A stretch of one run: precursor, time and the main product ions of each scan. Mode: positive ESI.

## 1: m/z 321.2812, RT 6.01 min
mz,intensity
127.074,40
139.074,45
209.153,999
210.156,113
321.282,145

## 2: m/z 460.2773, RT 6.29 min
mz,intensity
107.088,112
119.087,999
120.090,106
129.057,81
133.068,34
135.082,531
136.085,46
147.068,31
281.141,37
415.220,51

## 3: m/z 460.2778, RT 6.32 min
mz,intensity
107.087,81
119.087,999
120.089,100
129.058,56
135.082,421
136.086,33
147.060,37
285.243,62
286.254,35
415.222,46

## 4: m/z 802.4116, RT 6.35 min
mz,intensity
152.072,53
220.040,221
250.051,46
268.062,39
337.279,999
338.283,261
339.287,38
466.139,44
556.311,120
557.317,45

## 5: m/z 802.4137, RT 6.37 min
mz,intensity
220.039,205
221.044,26
250.052,60
268.060,25
337.278,999
338.283,207
466.145,37
556.311,104
557.315,37
802.411,32

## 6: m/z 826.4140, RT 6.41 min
mz,intensity
104.108,138
220.040,264
361.280,999
362.285,325
363.285,67
431.224,167
490.299,331
491.299,103
580.315,133
581.317,78

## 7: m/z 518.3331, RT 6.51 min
mz,intensity
86.098,28
104.109,196
125.001,54
184.076,999
185.079,62
258.113,27
335.262,21
500.320,33
518.333,207

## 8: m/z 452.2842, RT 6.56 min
mz,intensity
121.104,26
155.014,28
173.017,23
216.068,25
237.223,52
280.268,125
281.272,40
311.263,999
312.226,24
312.267,194

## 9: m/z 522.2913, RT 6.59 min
mz,intensity
95.087,69
123.117,94
184.074,192
263.240,54
337.279,999
338.283,226
350.276,77
519.354,139
520.361,56

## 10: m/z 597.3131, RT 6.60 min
mz,intensity
95.088,55
109.104,38
155.010,133
173.022,56
184.076,38
245.230,40
261.039,51
263.237,69
337.277,999
338.282,265

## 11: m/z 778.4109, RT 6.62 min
mz,intensity
152.073,293
313.278,855
314.283,171
514.300,178
532.311,999
533.315,314
562.321,154
580.334,135
742.389,107
778.411,96

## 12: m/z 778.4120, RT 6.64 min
mz,intensity
152.073,154
220.040,112
294.079,80
313.278,866
314.283,168
514.301,147
532.312,999
533.316,262
562.321,138
778.409,109

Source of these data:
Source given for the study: food metagenome
Acquired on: maXis
Preparation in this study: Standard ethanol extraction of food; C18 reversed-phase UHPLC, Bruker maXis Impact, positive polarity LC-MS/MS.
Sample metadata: material: Cucumber_cooked_fat_added_in_cooking; extract: ethanol; method: C18 RP-UHPLC, maXis Impact, positive LC-MS/MS
Title: GFOP - Food - Plate13 complex
